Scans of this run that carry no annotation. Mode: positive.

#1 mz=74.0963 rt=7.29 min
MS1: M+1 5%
74.0964 [1.000]

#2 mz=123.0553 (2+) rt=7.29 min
80.0494 [0.089]
82.0525 [0.430]
96.0443 [0.023]
106.0287 [0.012]
123.0552 [1.000]

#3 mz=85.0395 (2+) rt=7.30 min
85.0396 [1.000]
85.0760 [0.013]

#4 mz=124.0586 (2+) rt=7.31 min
82.0525 [0.255]
83.0240 [0.108]
83.0559 [0.420]
83.0603 [0.789]
124.0586 [1.000]

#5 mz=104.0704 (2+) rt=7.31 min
60.0810 [0.027]
62.0602 [0.027]
62.9292 [1.000]
86.0599 [0.021]
104.0706 [0.163]
121.9660 [0.135]

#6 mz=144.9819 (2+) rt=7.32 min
57.0701 [0.040]
58.0654 [0.105]
62.9292 [0.151]
80.9394 [0.021]
89.0596 [0.040]
100.1120 [0.167]
103.9554 [0.045]
121.9661 [1.000]

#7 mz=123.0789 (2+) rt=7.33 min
80.0494 [0.168]
82.0525 [1.000]
96.0443 [0.040]
123.0790 [0.044]

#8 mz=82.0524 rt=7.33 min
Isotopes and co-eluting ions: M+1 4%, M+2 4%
54.0341 [0.597]
55.0375 [0.560]
67.0292 [0.118]
82.0525 [1.000]

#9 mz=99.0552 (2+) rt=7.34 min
56.0497 [0.076]
57.0450 [0.246]
57.0575 [0.043]
58.0290 [0.229]
58.0527 [0.070]
58.0653 [0.027]
71.0492 [0.025]
71.0603 [0.057]
71.0684 [0.085]
72.0444 [0.296]
81.0699 [0.026]
82.0480 [0.129]
82.0650 [0.050]
99.0552 [1.000]

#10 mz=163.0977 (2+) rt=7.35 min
54.0342 [1.000]
55.0545 [0.216]
57.0702 [0.679]
81.0447 [0.619]
83.0855 [0.053]
89.0597 [0.627]
101.0961 [0.073]
101.9618 [0.038]
107.0703 [0.117]
110.9417 [0.039]
122.0713 [0.560]
127.8420 [0.034]
136.0869 [0.046]
163.0977 [0.296]

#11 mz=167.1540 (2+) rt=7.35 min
70.0652 [0.037]
72.0808 [0.054]
81.0698 [0.025]
96.0807 [0.142]
98.0964 [0.041]
112.1120 [0.023]
122.0964 [0.177]
124.1121 [0.126]
125.0821 [1.000]
150.1277 [0.186]
167.1542 [0.805]

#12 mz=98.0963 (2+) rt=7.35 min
54.0341 [0.170]
55.0545 [0.029]
56.0372 [0.024]
56.0498 [0.144]
57.0212 [0.018]
57.0450 [0.216]
68.0496 [0.018]
69.0573 [0.043]
70.0652 [0.297]
71.0604 [0.024]
79.0542 [0.033]
81.0447 [0.616]
81.0698 [0.074]
98.0964 [1.000]

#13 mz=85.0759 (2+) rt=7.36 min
85.0396 [1.000]
85.0760 [0.013]

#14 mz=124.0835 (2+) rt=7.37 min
81.0528 [0.005]
82.0525 [0.013]
83.0560 [0.017]
83.0603 [0.044]
124.0869 [1.000]

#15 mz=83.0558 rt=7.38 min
55.0545 [0.274]
56.0134 [0.035]
56.0498 [1.000]

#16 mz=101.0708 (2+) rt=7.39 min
53.0026 [0.023]
55.0546 [0.117]
56.0498 [0.039]
57.0702 [0.451]
58.0290 [0.060]
59.0606 [1.000]
60.0446 [0.125]
84.0681 [0.030]
101.0709 [0.160]

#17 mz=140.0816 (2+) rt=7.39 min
57.0450 [0.071]
58.0290 [1.000]
72.0808 [0.027]
81.0209 [0.046]
81.0447 [0.024]
96.0808 [0.027]
98.0712 [0.595]
99.0552 [0.383]
122.0712 [0.278]
122.0965 [0.021]
123.0995 [0.024]
140.0818 [0.384]

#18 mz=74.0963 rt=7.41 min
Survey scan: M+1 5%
74.0600 [0.007]
74.0964 [1.000]

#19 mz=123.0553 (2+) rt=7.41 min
80.0494 [0.086]
82.0525 [0.466]
96.0443 [0.020]
123.0552 [1.000]

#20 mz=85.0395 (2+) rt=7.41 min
85.0396 [1.000]
85.0760 [0.015]

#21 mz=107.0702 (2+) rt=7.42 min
63.0442 [0.022]
66.0339 [1.000]
67.1364 [0.023]
68.2717 [0.020]
77.9150 [0.022]
78.7004 [0.021]
79.0542 [0.037]
82.5082 [0.020]
89.0596 [0.426]
91.0542 [0.035]
91.6219 [0.029]
95.0492 [0.024]

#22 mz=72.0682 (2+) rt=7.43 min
54.0342 [0.115]
55.0182 [0.017]
55.0420 [0.466]
55.0545 [0.096]
56.0497 [0.019]
57.0450 [0.018]
57.0576 [0.018]
72.0682 [1.000]

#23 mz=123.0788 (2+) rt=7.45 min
80.0494 [0.190]
82.0525 [1.000]
96.0443 [0.038]
123.0789 [0.055]

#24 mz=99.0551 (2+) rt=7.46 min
55.0375 [0.042]
56.0498 [0.043]
57.0450 [0.205]
57.0576 [0.041]
58.0290 [0.244]
58.0483 [0.042]
58.0528 [0.055]
58.0654 [0.037]
71.0604 [0.042]
72.0444 [0.293]
81.0698 [0.041]
82.0417 [0.034]
82.0480 [0.135]
99.0552 [1.000]

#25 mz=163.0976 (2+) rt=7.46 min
54.0342 [1.000]
55.0545 [0.116]
57.0702 [0.384]
81.0447 [0.708]
82.0526 [0.031]
89.0597 [0.351]
101.0959 [0.034]
107.0703 [0.057]
122.0712 [0.601]
136.0871 [0.060]
140.0818 [0.051]
163.0978 [0.317]

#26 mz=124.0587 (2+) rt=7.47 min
73.8356 [0.089]
82.0525 [0.175]
83.0239 [0.150]
83.0559 [0.294]
83.0603 [0.605]
124.0586 [1.000]

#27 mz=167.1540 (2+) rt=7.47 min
72.0808 [0.034]
96.0807 [0.081]
98.0964 [0.022]
122.0964 [0.091]
124.1121 [0.064]
125.0821 [1.000]
150.1277 [0.108]
167.1542 [0.438]

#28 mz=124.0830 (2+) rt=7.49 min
82.0525 [0.010]
83.0559 [0.020]
83.0603 [0.046]
124.0869 [1.000]

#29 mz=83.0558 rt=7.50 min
55.0545 [0.253]
56.0134 [0.035]
56.0498 [1.000]

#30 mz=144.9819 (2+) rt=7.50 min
57.0701 [0.037]
58.0654 [0.099]
62.9292 [0.144]
89.0596 [0.047]
100.1120 [0.167]
103.9554 [0.037]
121.9661 [1.000]

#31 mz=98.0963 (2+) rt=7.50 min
54.0341 [0.256]
55.0545 [0.024]
56.0371 [0.041]
56.0497 [0.128]
57.0211 [0.027]
57.0450 [0.348]
69.0573 [0.027]
70.0651 [0.229]
71.0604 [0.046]
79.0541 [0.032]
81.0446 [1.000]
81.0698 [0.054]
98.0963 [0.833]

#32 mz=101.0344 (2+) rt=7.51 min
53.0025 [0.021]
55.0545 [0.098]
56.0498 [0.038]
57.0701 [0.347]
58.0290 [0.048]
59.0606 [1.000]
60.0446 [0.103]
84.0681 [0.032]
101.0345 [0.120]

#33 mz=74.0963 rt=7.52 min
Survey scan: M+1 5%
74.0600 [0.005]
74.0964 [1.000]

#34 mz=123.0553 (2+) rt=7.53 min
78.0338 [0.010]
80.0494 [0.084]
82.0525 [0.453]
96.0443 [0.019]
106.0287 [0.012]
123.0552 [1.000]

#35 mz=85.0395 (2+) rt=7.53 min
85.0396 [1.000]
85.0760 [0.017]

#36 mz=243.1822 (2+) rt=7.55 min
57.0701 [0.314]
62.0602 [0.201]
81.0699 [0.137]
85.0647 [0.293]
89.0596 [0.369]
99.0552 [0.147]
102.0913 [1.000]
123.1167 [0.408]
164.6095 [0.161]
193.1385 [0.981]
202.1075 [0.778]
302.1955 [0.185]
324.2160 [0.178]
345.2375 [0.393]

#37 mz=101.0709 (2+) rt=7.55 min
55.0545 [0.115]
56.0498 [0.032]
57.0701 [0.366]
58.0290 [0.044]
59.0606 [1.000]
60.0446 [0.128]
84.0681 [0.032]
101.0709 [0.148]

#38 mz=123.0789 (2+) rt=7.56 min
78.0338 [0.039]
80.0494 [0.548]
82.0525 [1.000]
96.0444 [0.103]
106.0286 [0.062]
123.0794 [0.052]

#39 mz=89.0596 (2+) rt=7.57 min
53.7395 [0.030]
71.0684 [0.089]
72.0443 [0.231]
76.6342 [0.028]
78.6383 [0.030]
85.4541 [0.038]
86.9697 [0.039]
89.0596 [1.000]
90.8875 [0.032]
91.6228 [0.037]
102.2763 [0.036]
103.7943 [0.033]
104.3036 [0.033]
105.0627 [0.037]

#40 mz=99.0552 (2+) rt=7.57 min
54.0341 [0.029]
55.0374 [0.029]
56.0498 [0.047]
57.0450 [0.191]
57.0575 [0.062]
58.0290 [0.262]
58.0528 [0.091]
58.0654 [0.047]
59.0605 [0.027]
71.0603 [0.045]
72.0444 [0.299]
81.0698 [0.042]
82.0480 [0.157]
99.0552 [1.000]

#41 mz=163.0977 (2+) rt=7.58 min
54.0342 [1.000]
55.0545 [0.268]
57.0702 [0.724]
81.0447 [0.694]
82.0525 [0.033]
89.0596 [0.610]
100.4734 [0.033]
101.0960 [0.062]
101.8657 [0.039]
107.0702 [0.128]
122.0712 [0.654]
123.0792 [0.052]
124.3700 [0.035]
163.0978 [0.367]

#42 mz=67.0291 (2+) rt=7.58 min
50.0109 [0.006]
65.0388 [0.007]
67.0292 [1.000]

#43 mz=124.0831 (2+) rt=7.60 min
82.0525 [0.012]
83.0559 [0.023]
83.0602 [0.043]
124.0869 [1.000]

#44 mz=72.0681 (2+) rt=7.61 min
54.0341 [0.166]
55.0419 [0.534]
55.0545 [0.184]
56.0497 [0.040]
57.0576 [0.047]
72.0682 [1.000]

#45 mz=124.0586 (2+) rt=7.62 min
73.8371 [0.067]
81.0528 [0.066]
82.0525 [0.142]
83.0559 [0.217]
83.0603 [0.449]
124.0586 [1.000]

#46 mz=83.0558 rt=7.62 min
55.0545 [0.260]
56.0134 [0.025]
56.0498 [1.000]

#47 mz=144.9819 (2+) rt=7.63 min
57.0701 [0.038]
58.0654 [0.133]
62.9292 [0.154]
89.0596 [0.044]
100.1120 [0.232]
103.9554 [0.043]
121.9661 [1.000]
144.9821 [0.021]

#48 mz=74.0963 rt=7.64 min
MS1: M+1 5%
74.0964 [1.000]

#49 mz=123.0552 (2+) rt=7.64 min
78.0337 [0.009]
80.0494 [0.089]
82.0525 [0.234]
96.0443 [0.021]
106.0287 [0.008]
123.0552 [1.000]

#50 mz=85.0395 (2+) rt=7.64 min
85.0396 [1.000]
85.0759 [0.014]

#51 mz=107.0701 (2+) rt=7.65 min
56.0271 [0.028]
63.0442 [0.056]
66.0339 [1.000]
72.4979 [0.028]
75.6492 [0.028]
79.0542 [0.179]
80.0493 [0.034]
85.1786 [0.029]
89.0597 [0.670]
91.0542 [0.074]
104.1250 [0.026]
105.0698 [0.054]
114.1293 [0.028]
122.9977 [0.030]

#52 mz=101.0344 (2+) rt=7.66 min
55.0545 [0.108]
56.0498 [0.036]
57.0701 [0.312]
58.0290 [0.051]
59.0606 [1.000]
60.0446 [0.107]
84.0682 [0.031]
101.0345 [0.106]

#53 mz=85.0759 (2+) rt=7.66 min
85.0396 [1.000]
85.0759 [0.016]

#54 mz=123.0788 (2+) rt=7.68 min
78.0338 [0.032]
80.0494 [0.505]
82.0525 [1.000]
96.0443 [0.097]
106.0285 [0.043]
123.0786 [0.053]

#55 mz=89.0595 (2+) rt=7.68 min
57.6518 [0.028]
65.5909 [0.026]
67.4612 [0.034]
71.0685 [0.089]
72.0443 [0.202]
72.0807 [0.047]
73.1013 [0.030]
74.4113 [0.029]
81.0984 [0.029]
82.8245 [0.028]
89.0596 [1.000]
90.6252 [0.029]

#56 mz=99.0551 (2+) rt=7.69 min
56.0497 [0.063]
57.0450 [0.198]
57.0575 [0.068]
58.0290 [0.234]
58.0528 [0.089]
58.0653 [0.030]
71.0604 [0.050]
71.0685 [0.053]
72.0444 [0.260]
81.0698 [0.033]
82.0416 [0.024]
82.0480 [0.158]
84.0555 [0.025]
99.0552 [1.000]

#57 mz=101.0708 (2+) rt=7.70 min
55.0545 [0.110]
56.0498 [0.039]
57.0701 [0.330]
58.0290 [0.044]
59.0606 [1.000]
60.0446 [0.092]
73.0715 [0.024]
84.0681 [0.025]
101.0709 [0.132]

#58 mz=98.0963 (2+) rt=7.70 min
54.0341 [0.218]
55.0545 [0.032]
56.0372 [0.024]
56.0497 [0.131]
57.0211 [0.021]
57.0449 [0.272]
69.0573 [0.041]
70.0651 [0.286]
71.0603 [0.032]
79.0541 [0.031]
81.0446 [0.787]
81.0698 [0.061]
98.0963 [1.000]

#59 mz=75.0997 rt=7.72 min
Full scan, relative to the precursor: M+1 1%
58.0290 [0.011]
75.0997 [1.000]

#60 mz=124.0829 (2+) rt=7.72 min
81.0527 [0.010]
82.0525 [0.012]
83.0239 [0.007]
83.0559 [0.020]
83.0603 [0.049]
124.0869 [1.000]

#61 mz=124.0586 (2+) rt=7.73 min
81.0527 [0.066]
82.0525 [0.141]
83.0239 [0.075]
83.0559 [0.225]
83.0603 [0.540]
124.0586 [1.000]

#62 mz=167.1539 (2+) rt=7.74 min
70.0652 [0.059]
72.0808 [0.076]
81.0698 [0.032]
96.0807 [0.183]
98.0964 [0.061]
112.1120 [0.021]
122.0964 [0.214]
124.1121 [0.152]
125.0821 [0.969]
135.1041 [0.026]
150.1277 [0.238]
167.1542 [1.000]

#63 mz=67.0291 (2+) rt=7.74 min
67.0292 [1.000]
67.0543 [0.029]

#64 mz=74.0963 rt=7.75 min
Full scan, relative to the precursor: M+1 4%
74.0600 [0.005]
74.0964 [1.000]

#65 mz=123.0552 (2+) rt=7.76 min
78.0338 [0.006]
80.0494 [0.095]
82.0525 [0.206]
96.0443 [0.022]
106.0286 [0.009]
123.0552 [1.000]

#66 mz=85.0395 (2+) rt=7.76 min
85.0396 [1.000]
85.0760 [0.035]

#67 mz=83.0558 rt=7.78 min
55.0545 [0.276]
56.0498 [1.000]

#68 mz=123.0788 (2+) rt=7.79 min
78.0338 [0.056]
80.0494 [0.606]
82.0525 [1.000]
96.0443 [0.143]
106.0287 [0.047]
123.0786 [0.043]

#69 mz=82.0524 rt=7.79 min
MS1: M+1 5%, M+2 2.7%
54.8853 [0.512]
56.9425 [0.443]
69.4681 [0.425]
82.0526 [1.000]

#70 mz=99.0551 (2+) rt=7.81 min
56.0498 [0.079]
57.0450 [0.190]
57.0531 [0.039]
57.0575 [0.062]
58.0290 [0.212]
58.0528 [0.066]
58.0654 [0.057]
70.0651 [0.059]
71.0605 [0.081]
71.0685 [0.077]
72.0444 [0.234]
82.0481 [0.118]
82.0652 [0.055]
99.0553 [1.000]

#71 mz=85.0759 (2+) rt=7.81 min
68.0497 [0.166]
85.0760 [1.000]

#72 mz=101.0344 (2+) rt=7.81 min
53.0026 [0.022]
55.0545 [0.122]
56.0498 [0.034]
57.0702 [0.361]
58.0290 [0.037]
59.0606 [1.000]
60.0446 [0.088]
84.0682 [0.023]
101.0346 [0.101]

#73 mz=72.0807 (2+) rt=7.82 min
54.0342 [0.010]
55.0420 [0.049]
55.0546 [0.024]
57.0575 [0.012]
72.0808 [1.000]

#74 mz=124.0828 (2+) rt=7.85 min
81.0529 [0.429]
82.0525 [0.132]
83.0238 [0.127]
83.0560 [0.483]
83.0603 [1.000]

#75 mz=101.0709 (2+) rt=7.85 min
55.0545 [0.108]
56.0498 [0.032]
57.0701 [0.320]
58.0290 [0.041]
59.0606 [1.000]
60.0446 [0.096]
84.0681 [0.021]
101.0709 [0.142]

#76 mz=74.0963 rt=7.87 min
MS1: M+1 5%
74.0964 [1.000]

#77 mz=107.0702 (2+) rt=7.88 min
63.0443 [0.068]
65.3843 [0.029]
66.0340 [0.752]
75.8826 [0.028]
77.8583 [0.028]
79.0541 [0.058]
84.9160 [0.027]
89.0597 [1.000]
91.0542 [0.150]
103.9704 [0.026]
105.4345 [0.029]
110.7081 [0.028]
110.8435 [0.029]
112.1105 [0.030]

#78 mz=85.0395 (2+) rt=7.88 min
85.0396 [1.000]
85.0760 [0.031]

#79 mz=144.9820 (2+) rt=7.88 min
57.0701 [0.022]
58.0654 [0.258]
62.9292 [0.143]
72.0808 [0.028]
86.0600 [0.020]
89.0597 [0.025]
100.1120 [0.451]
103.9554 [0.043]
121.9661 [1.000]

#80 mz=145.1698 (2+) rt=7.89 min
57.0701 [0.037]
58.0654 [0.319]
62.9292 [0.166]
72.0808 [0.034]
86.0599 [0.027]
89.0596 [0.034]
100.1120 [0.526]
103.9554 [0.053]
121.9661 [1.000]
145.1699 [0.102]

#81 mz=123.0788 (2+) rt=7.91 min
78.0338 [0.048]
80.0494 [0.737]
82.0525 [1.000]
96.0443 [0.160]
106.0287 [0.071]
123.0788 [0.056]

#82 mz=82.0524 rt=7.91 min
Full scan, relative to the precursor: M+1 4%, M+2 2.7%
54.0341 [0.156]
55.0374 [0.229]
70.0979 [0.137]
70.9029 [0.121]
82.0525 [1.000]

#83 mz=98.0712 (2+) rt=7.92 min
54.0341 [0.170]
55.0545 [0.047]
56.0498 [0.247]
57.0211 [0.020]
57.0450 [0.235]
68.0495 [0.023]
69.0574 [0.056]
70.0651 [0.518]
71.0604 [0.032]
71.0855 [0.019]
79.0542 [0.058]
81.0447 [0.657]
81.0698 [0.103]
98.0712 [1.000]

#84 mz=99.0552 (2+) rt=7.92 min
56.0498 [0.111]
57.0450 [0.206]
57.0531 [0.047]
58.0290 [0.205]
58.0528 [0.066]
70.0651 [0.060]
71.0603 [0.075]
71.0685 [0.141]
72.0444 [0.206]
81.0698 [0.051]
82.0480 [0.096]
82.0650 [0.085]
82.0732 [0.043]
99.0552 [1.000]

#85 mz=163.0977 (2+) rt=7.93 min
54.0341 [1.000]
55.0545 [0.162]
57.0702 [0.569]
81.0447 [0.710]
82.0525 [0.031]
83.0854 [0.033]
89.0596 [0.449]
101.0961 [0.094]
107.0702 [0.044]
110.0713 [0.035]
122.0713 [0.569]
140.0818 [0.051]
163.0978 [0.303]
179.2870 [0.024]

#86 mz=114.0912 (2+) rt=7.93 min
55.0545 [0.008]
58.0654 [0.016]
60.0558 [0.018]
68.0495 [0.006]
69.0699 [0.036]
70.0651 [0.064]
72.0808 [0.081]
79.0542 [0.049]
86.0600 [0.025]
86.0964 [0.019]
96.0807 [0.051]
97.0648 [0.021]
97.0840 [0.011]
114.0913 [1.000]

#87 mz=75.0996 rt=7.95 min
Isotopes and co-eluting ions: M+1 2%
58.0289 [0.010]
75.0998 [1.000]

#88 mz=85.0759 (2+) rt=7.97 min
58.0654 [0.094]
68.0496 [0.120]
85.0760 [1.000]

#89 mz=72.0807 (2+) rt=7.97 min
55.0419 [0.022]
55.0545 [0.020]
57.0575 [0.010]
72.0807 [1.000]

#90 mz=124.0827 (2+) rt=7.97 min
80.0494 [0.154]
81.0528 [0.527]
81.0698 [0.120]
82.0524 [0.187]
83.0240 [0.222]
83.0559 [0.445]
83.0603 [1.000]
96.0806 [0.113]
97.0477 [0.146]

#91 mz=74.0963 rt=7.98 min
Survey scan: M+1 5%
74.0964 [1.000]

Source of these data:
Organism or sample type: Mus musculus
MS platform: Thermo Exactive Plus Orbitrap
Time: 9 h
Material: bone marrow-derived macrophages
Genotype: wild type
Method: HILIC, positive mode
Treatment: cystine starvation
Sample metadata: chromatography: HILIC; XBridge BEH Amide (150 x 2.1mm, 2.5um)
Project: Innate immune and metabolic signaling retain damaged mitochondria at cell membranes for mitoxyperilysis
